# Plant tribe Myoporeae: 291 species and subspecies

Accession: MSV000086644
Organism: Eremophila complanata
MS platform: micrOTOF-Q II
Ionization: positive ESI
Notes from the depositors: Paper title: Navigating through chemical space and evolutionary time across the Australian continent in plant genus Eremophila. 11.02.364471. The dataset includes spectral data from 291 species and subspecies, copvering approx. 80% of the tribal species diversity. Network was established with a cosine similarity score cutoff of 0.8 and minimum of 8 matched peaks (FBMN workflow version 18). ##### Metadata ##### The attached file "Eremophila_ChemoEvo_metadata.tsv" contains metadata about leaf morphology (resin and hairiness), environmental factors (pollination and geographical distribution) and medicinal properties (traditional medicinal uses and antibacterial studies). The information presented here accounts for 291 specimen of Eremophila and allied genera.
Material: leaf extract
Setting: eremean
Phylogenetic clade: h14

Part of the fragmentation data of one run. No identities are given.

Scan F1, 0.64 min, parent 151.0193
- STRONG: 66.019; 68.981; 110.009
- MEDIUM: 67.020; 69.983; 70.979; 82.014; 86.993; 96.989; 111.014; 128.020
- WEAK: 68.014; 84.011

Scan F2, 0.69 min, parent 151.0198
- STRONG: 66.019; 68.981; 86.992; 110.009
- MEDIUM: 69.982; 70.979; 82.013; 96.988; 111.010; 112.006; 128.019
- WEAK: 87.994

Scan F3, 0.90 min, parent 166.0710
- STRONG: 103.055; 120.080
- MEDIUM: 77.038; 79.054; 91.054; 93.068; 104.057; 121.087

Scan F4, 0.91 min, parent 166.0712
- STRONG: 103.055; 120.081
- MEDIUM: 77.038; 79.054; 93.070; 121.082
- WEAK: 91.052; 104.057

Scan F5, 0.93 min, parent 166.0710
- STRONG: 103.055; 120.081
- MEDIUM: 77.039; 91.054; 93.069; 121.084
- WEAK: 79.055; 107.048

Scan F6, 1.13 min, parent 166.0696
- STRONG: 103.054; 120.081
- MEDIUM: 77.038; 79.052; 93.069; 121.081
- WEAK: 91.053

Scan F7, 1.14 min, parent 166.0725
- STRONG: 103.055; 120.080
- MEDIUM: 79.053; 91.057; 93.072; 121.084
- WEAK: 77.041; 104.060; 107.079

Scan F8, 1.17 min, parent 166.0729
- STRONG: 103.054; 120.080
- MEDIUM: 77.036; 79.054; 91.055; 93.071; 104.058; 121.086

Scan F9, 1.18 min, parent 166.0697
- STRONG: 103.053; 120.080
- MEDIUM: 77.038; 79.052; 91.054; 93.071; 121.083

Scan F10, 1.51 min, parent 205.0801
- STRONG: 118.064; 143.069; 144.080; 146.060
- MEDIUM: 91.051; 115.054; 117.067; 130.067; 132.081; 133.082; 142.064; 144.047; 147.086; 159.087; 160.058; 160.093; 170.060; 188.069

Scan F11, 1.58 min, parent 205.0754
- STRONG: 118.065; 144.081; 146.060
- MEDIUM: 91.052; 115.055; 117.062; 119.068; 130.068; 132.083; 142.065; 143.076; 159.092; 170.065; 178.050; 188.066
- WEAK: 132.039; 160.043

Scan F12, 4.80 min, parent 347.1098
- STRONG: 69.069; 97.065; 113.024
- MEDIUM: 70.073; 71.012; 73.028; 73.066; 83.010; 85.026; 97.028; 99.041; 101.020; 103.038; 131.033; 141.023; 159.034; 171.104; 267.094

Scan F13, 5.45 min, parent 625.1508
- STRONG: 317.065; 479.119
- MEDIUM: 85.028; 147.062; 163.040; 315.050; 318.069; 480.119; 480.176; 617.337
- WEAK: 129.054; 319.091

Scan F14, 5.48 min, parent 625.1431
- STRONG: 317.062; 318.068; 479.118
- MEDIUM: 85.029; 129.066; 163.037; 303.095; 325.100; 330.776; 388.156; 479.249; 480.129

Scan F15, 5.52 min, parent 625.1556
- STRONG: 317.065; 318.072; 479.118
- MEDIUM: 71.046; 129.053; 163.039; 315.061; 316.100; 325.095; 480.120; 481.120
- WEAK: 71.072; 85.027; 213.162

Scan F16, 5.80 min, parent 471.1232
- STRONG: 71.049; 85.029; 163.039
- MEDIUM: 129.054; 147.067; 164.042; 325.090

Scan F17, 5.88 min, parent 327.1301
- STRONG: 163.040
- MEDIUM: 85.028; 97.029; 117.038; 135.043; 145.029; 164.042; 191.070; 203.104; 245.115; 249.111

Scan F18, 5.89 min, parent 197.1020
- STRONG: 91.054; 93.071; 105.070; 107.086; 133.101; 179.110
- MEDIUM: 67.055; 79.054; 81.069; 95.051; 95.087; 109.103; 119.084; 134.105; 135.118; 137.060; 151.114; 161.098

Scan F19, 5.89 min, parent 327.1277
- STRONG: 163.037
- MEDIUM: 69.033; 135.041; 145.027; 145.099; 164.045; 227.108; 249.113
- WEAK: 89.036; 136.047; 173.088; 203.100; 205.131; 217.110; 231.096

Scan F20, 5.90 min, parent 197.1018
- STRONG: 91.055; 93.069; 105.070; 107.086; 133.101; 179.105
- MEDIUM: 77.038; 79.055; 95.048; 109.062; 109.101; 119.084; 123.042; 131.083; 134.104; 135.078; 135.116; 161.098

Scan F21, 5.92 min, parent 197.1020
- STRONG: 91.055; 93.070; 105.071; 107.085; 133.102; 179.105
- MEDIUM: 67.054; 77.037; 79.054; 81.071; 94.070; 95.051; 108.091; 109.101; 119.055; 119.085; 135.115; 161.098

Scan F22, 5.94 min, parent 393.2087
- STRONG: 197.118
- MEDIUM: 93.070; 119.099; 135.113; 179.105; 198.123
- WEAK: 133.099; 251.190

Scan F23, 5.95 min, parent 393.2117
- STRONG: 197.118
- MEDIUM: 135.124; 136.126; 179.109; 198.118; 320.077

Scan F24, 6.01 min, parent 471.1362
- STRONG: 85.028; 163.039
- MEDIUM: 71.049; 129.055; 147.070; 164.042; 181.047; 325.090
- WEAK: 326.098

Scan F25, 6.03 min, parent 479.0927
- STRONG: 163.039; 317.065
- MEDIUM: 164.045; 318.072; 325.089
- WEAK: 326.096

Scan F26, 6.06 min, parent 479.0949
- STRONG: 163.039; 317.067
- MEDIUM: 164.039; 318.073; 325.091
- WEAK: 326.099

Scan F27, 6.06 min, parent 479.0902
- STRONG: 163.040; 317.066
- MEDIUM: 164.041; 318.070; 325.089
- WEAK: 319.054

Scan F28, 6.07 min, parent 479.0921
- STRONG: 163.038; 317.065; 318.068
- MEDIUM: 164.043; 325.089

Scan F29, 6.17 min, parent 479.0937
- STRONG: 317.066
- MEDIUM: 163.038; 318.073
- WEAK: 319.063; 325.090

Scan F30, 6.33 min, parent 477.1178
- STRONG: 163.039
- MEDIUM: 97.028; 164.045; 181.052; 307.075; 317.072; 325.092
- WEAK: 326.090
